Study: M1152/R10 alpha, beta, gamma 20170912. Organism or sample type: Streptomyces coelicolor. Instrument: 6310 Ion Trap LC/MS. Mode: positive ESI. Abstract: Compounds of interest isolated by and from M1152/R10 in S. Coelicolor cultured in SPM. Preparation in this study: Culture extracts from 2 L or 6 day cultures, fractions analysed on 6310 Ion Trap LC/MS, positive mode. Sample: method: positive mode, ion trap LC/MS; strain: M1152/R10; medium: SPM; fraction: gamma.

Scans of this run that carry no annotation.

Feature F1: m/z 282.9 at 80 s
106.6 [46]; 132.6 [88]; 162.6 [37]; 176.6 [100]; 206.5 [86]; 246.9 [34]; 263.9 [53]; 265.0 [49]; 280.6 [40]; 280.9 [30]

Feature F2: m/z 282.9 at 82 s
176.6 [54]; 206.5 [37]; 206.6 [35]; 246.9 [26]; 263.8 [100]; 264.8 [63]; 266.0 [27]; 266.9 [29]; 269.6 [27]; 281.0 [34]

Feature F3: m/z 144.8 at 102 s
112.6 [100]

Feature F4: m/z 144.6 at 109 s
100.0 [58]; 110.6 [43]; 112.9 [32]; 124.6 [76]; 127.8 [100]

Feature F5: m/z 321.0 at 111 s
138.6 [12]; 178.5 [100]; 179.5 [15]; 254.9 [13]; 298.6 [17]; 299.5 [13]; 302.8 [29]; 311.0 [14]; 316.6 [16]; 318.9 [28]

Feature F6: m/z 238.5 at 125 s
117.8 [71]; 132.8 [90]; 146.6 [27]; 162.5 [23]; 168.5 [28]; 176.5 [27]; 195.5 [37]; 218.8 [30]; 220.8 [100]; 234.6 [53]

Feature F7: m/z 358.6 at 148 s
172.5 [86]; 206.2 [45]; 207.5 [57]; 207.8 [68]; 225.6 [100]; 288.8 [54]; 288.9 [36]; 341.1 [57]; 342.8 [41]; 356.5 [52]

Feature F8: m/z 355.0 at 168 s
268.5 [36]; 292.9 [63]; 308.8 [34]; 333.2 [38]; 334.9 [35]; 335.6 [53]; 336.8 [55]; 339.8 [32]; 350.6 [33]; 353.1 [100]

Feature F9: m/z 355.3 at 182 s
218.6 [60]; 308.6 [52]; 308.9 [46]; 326.5 [81]; 326.6 [79]; 332.6 [51]; 335.8 [48]; 336.8 [74]; 340.6 [100]; 350.8 [78]

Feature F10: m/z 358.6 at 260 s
172.5 [61]; 206.5 [32]; 207.6 [79]; 220.5 [33]; 225.8 [100]; 288.6 [77]; 289.6 [26]; 338.8 [33]; 341.1 [37]; 357.0 [41]

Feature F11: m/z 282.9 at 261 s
132.9 [88]; 169.6 [35]; 176.6 [95]; 206.6 [75]; 246.8 [38]; 260.5 [42]; 263.8 [93]; 264.9 [66]; 272.4 [34]; 280.8 [100]

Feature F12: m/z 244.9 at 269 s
119.8 [100]; 126.8 [22]; 184.6 [23]; 188.5 [24]; 206.5 [17]; 216.6 [64]; 224.8 [23]; 228.6 [31]; 234.5 [21]; 243.4 [21]

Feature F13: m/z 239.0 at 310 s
117.8 [43]; 119.8 [23]; 132.6 [100]; 179.6 [14]; 206.6 [17]; 218.5 [23]; 219.6 [30]; 220.6 [50]; 233.5 [15]; 236.9 [16]

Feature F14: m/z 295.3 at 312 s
136.8 [30]; 155.6 [29]; 236.8 [32]; 252.8 [32]; 261.8 [33]; 276.9 [62]; 277.8 [100]; 278.8 [66]; 282.6 [37]; 290.6 [31]

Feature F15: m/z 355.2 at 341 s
254.9 [22]; 308.5 [31]; 320.0 [29]; 335.9 [33]; 337.0 [100]; 338.0 [22]; 338.6 [24]; 342.2 [23]; 349.4 [21]; 351.9 [27]

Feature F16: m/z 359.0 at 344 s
172.6 [13]; 207.6 [100]; 225.6 [62]; 225.8 [60]; 282.8 [21]; 282.9 [24]; 340.9 [49]; 344.6 [13]; 348.8 [14]; 355.1 [17]

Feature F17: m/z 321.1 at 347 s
178.5 [100]; 180.5 [13]; 252.5 [12]; 261.6 [11]; 302.0 [11]; 302.9 [18]; 312.4 [14]; 317.4 [18]; 319.0 [13]; 319.6 [18]

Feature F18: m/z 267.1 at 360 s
193.8 [52]; 202.5 [73]; 202.6 [59]; 208.6 [56]; 238.6 [56]; 244.4 [59]; 246.5 [59]; 248.5 [100]; 262.4 [64]; 265.0 [66]

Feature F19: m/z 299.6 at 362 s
122.8 [7]; 140.8 [9]; 263.8 [24]; 279.9 [12]; 280.9 [100]; 281.9 [98]; 283.0 [17]; 283.4 [10]; 283.9 [9]; 296.6 [7]

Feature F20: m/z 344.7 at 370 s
201.4 [16]; 201.5 [12]; 274.8 [12]; 299.9 [16]; 313.9 [13]; 316.9 [22]; 326.0 [13]; 327.0 [100]; 343.0 [22]; 343.1 [16]

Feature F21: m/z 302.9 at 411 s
128.9 [10]; 206.8 [22]; 234.4 [23]; 234.6 [21]; 282.9 [39]; 283.9 [23]; 284.9 [100]; 286.0 [22]; 288.9 [10]; 300.9 [21]

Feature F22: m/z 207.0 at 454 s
120.6 [80]; 134.5 [30]; 136.6 [37]; 174.9 [62]; 176.6 [100]; 177.4 [54]; 178.6 [38]; 184.4 [59]; 188.4 [64]; 204.8 [65]

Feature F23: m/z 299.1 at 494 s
122.8 [13]; 263.8 [14]; 265.0 [11]; 278.9 [21]; 279.9 [41]; 280.9 [100]; 281.0 [90]; 282.9 [19]; 284.5 [17]; 296.9 [47]

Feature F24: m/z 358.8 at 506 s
172.5 [29]; 206.8 [28]; 207.6 [100]; 225.6 [85]; 225.8 [78]; 282.8 [58]; 288.6 [27]; 339.0 [26]; 339.9 [40]; 341.1 [57]

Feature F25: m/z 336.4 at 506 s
178.8 [41]; 180.6 [100]; 193.5 [34]; 266.9 [28]; 276.8 [48]; 314.5 [22]; 316.8 [39]; 317.9 [53]; 318.9 [60]; 320.0 [31]

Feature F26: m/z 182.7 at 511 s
112.9 [35]; 122.6 [3]; 126.4 [35]; 137.9 [100]; 141.5 [46]; 154.6 [60]; 162.6 [32]; 164.5 [29]; 165.0 [32]; 166.4 [7]

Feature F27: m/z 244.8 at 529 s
119.8 [55]; 130.6 [22]; 146.5 [18]; 183.6 [19]; 200.8 [29]; 216.8 [100]; 222.9 [23]; 224.6 [59]; 228.4 [20]; 230.5 [22]

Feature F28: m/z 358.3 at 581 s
172.5 [28]; 201.6 [21]; 207.6 [100]; 220.6 [19]; 225.6 [100]; 282.9 [44]; 288.5 [29]; 299.6 [28]; 340.9 [43]; 356.8 [19]

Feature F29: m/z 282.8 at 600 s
132.6 [34]; 176.6 [97]; 206.8 [45]; 221.8 [26]; 246.9 [57]; 254.8 [48]; 262.8 [22]; 263.8 [100]; 264.9 [71]; 280.9 [35]

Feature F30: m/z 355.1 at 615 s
178.8 [40]; 210.8 [37]; 262.8 [35]; 285.8 [49]; 294.5 [34]; 335.4 [75]; 337.0 [100]; 342.6 [55]; 345.0 [31]; 353.1 [98]
